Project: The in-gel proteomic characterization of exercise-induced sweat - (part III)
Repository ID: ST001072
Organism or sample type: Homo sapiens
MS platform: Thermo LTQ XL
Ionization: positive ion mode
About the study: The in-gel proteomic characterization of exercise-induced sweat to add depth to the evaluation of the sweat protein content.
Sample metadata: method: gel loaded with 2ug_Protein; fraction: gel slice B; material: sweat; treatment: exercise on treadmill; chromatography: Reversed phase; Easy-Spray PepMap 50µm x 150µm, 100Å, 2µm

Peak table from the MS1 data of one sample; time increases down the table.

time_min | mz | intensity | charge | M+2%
27.08 | 597.312 | 2.2e3 | - | -
27.08 | 387.271 | 2.1e3 | - | -
27.21 | 1116.535 | 1.9e4 | 1 | -
27.21 | 558.771 | 1.2e4 | 2 | -
27.21 | 1204.502 | 5.8e3 | - | -
27.21 | 499.241 | 4.4e3 | - | -
27.21 | 1204.836 | 2.5e3 | - | -
27.21 | 615.815 | 1.9e3 | - | -
27.21 | 418.033 | 1.3e3 | - | -
27.21 | 566.339 | 1.2e3 | - | -
27.21 | 604.918 | 1.1e3 | - | -
27.48 | 715.371 | 5.9e3 | 2 | -
27.48 | 571.298 | 5.2e3 | - | -
27.61 | 1118.121 | 5.2e3 | 3 | -
27.61 | 890.234 | 1.6e3 | - | -
27.61 | 742.197 | 1.4e3 | - | -
27.61 | 438.245 | 1.1e3 | - | -
27.75 | 1036.528 | 3.9e3 | - | -
27.75 | 443.140 | 1.4e3 | - | -
27.88 | 872.875 | 2.8e3 | - | -
27.88 | 409.035 | 2.2e3 | - | -
27.88 | 736.404 | 1.4e3 | - | -
27.88 | 668.193 | 1.1e3 | - | -
28.01 | 820.472 | 1.6e4 | 2 | -
28.01 | 547.317 | 1.6e4 | - | -
28.01 | 589.330 | 1.2e4 | 1 | -
28.01 | 490.261 | 7.9e3 | - | -
28.01 | 900.515 | 7.0e3 | 1 | -
28.01 | 740.430 | 6.3e3 | - | -
28.01 | 547.985 | 5.2e3 | - | -
28.01 | 450.760 | 4.4e3 | - | -
28.01 | 831.464 | 4.2e3 | 2 | -
28.01 | 636.379 | 3.6e3 | - | -
28.01 | 801.342 | 3.5e3 | - | -
28.01 | 1202.538 | 3.3e3 | - | -
28.01 | 1158.599 | 2.9e3 | - | -
28.01 | 766.395 | 2.9e3 | - | -
28.01 | 1302.610 | 2.4e3 | - | -
28.01 | 779.726 | 1.9e3 | - | -
28.01 | 562.302 | 1.5e3 | - | -
28.01 | 541.313 | 1.3e3 | - | -
28.15 | 660.330 | 1.8e3 | - | -
28.15 | 935.892 | 1.7e3 | - | -
28.15 | 413.264 | 9.5e2 | - | -
28.15 | 513.465 | 9.1e2 | - | -
28.28 | 612.371 | 2.5e3 | - | -
28.28 | 674.329 | 2.4e3 | - | -
28.28 | 359.064 | 1.1e3 | - | -
28.41 | 1113.791 | 1.7e4 | - | -
28.41 | 839.409 | 4.0e3 | - | -
28.41 | 561.786 | 1.9e3 | - | -
28.55 | 891.231 | 1.5e3 | - | -
28.55 | 633.304 | 1.2e3 | - | -
28.55 | 374.080 | 1.1e3 | - | -
28.68 | 1089.002 | 1.8e3 | - | -
28.68 | 367.992 | 1.7e3 | - | -
28.82 | 730.887 | 1.3e4 | - | -
28.82 | 487.593 | 7.1e3 | - | -
28.82 | 485.271 | 3.0e3 | - | -
28.82 | 414.235 | 2.6e3 | - | -
28.82 | 572.959 | 1.6e3 | 3 | -
28.82 | 629.322 | 1.5e3 | - | -
28.82 | 357.050 | 1.3e3 | - | -
28.95 | 551.821 | 6.1e3 | - | -
28.95 | 519.277 | 3.2e3 | - | -
28.95 | 670.343 | 3.1e3 | - | -
28.95 | 775.371 | 2.6e3 | 2 | -
28.95 | 359.204 | 2.6e3 | - | -
28.95 | 742.195 | 1.8e3 | - | -
29.08 | 684.123 | 2.9e3 | - | -
29.08 | 1088.502 | 2.8e3 | - | -
29.08 | 594.159 | 1.1e3 | - | -
29.08 | 371.119 | 9.1e2 | - | -
29.21 | 728.361 | 3.2e3 | - | -
29.21 | 412.753 | 3.0e3 | - | -
29.21 | 617.306 | 2.9e3 | - | -
29.35 | 1423.245 | 1.4e4 | - | -
29.35 | 1012.524 | 1.2e4 | - | -
29.35 | 657.235 | 8.2e3 | - | -
29.35 | 685.736 | 3.3e3 | - | -
29.48 | 652.145 | 1.5e3 | - | -
29.61 | 662.510 | 2.3e3 | - | -
29.61 | 827.405 | 1.9e3 | - | -
29.61 | 480.785 | 1.7e3 | - | -
29.74 | 544.290 | 1.5e4 | - | -
29.74 | 735.893 | 1.1e4 | 2 | -
29.74 | 758.415 | 1.1e4 | - | -
29.74 | 671.344 | 5.5e3 | - | -
29.74 | 905.399 | 3.2e3 | 2 | -
29.74 | 503.759 | 2.0e3 | - | -
29.74 | 518.272 | 1.5e3 | - | -
29.87 | 771.378 | 1.1e4 | - | -
29.87 | 643.290 | 7.2e3 | - | -
29.87 | 934.442 | 7.1e3 | 1 | -
29.87 | 682.108 | 4.4e3 | - | -
29.87 | 704.090 | 3.8e3 | - | -
29.87 | 1115.489 | 3.2e3 | - | -
29.87 | 779.393 | 2.5e3 | - | -
29.87 | 860.393 | 2.1e3 | - | -
29.87 | 429.268 | 1.7e3 | - | -
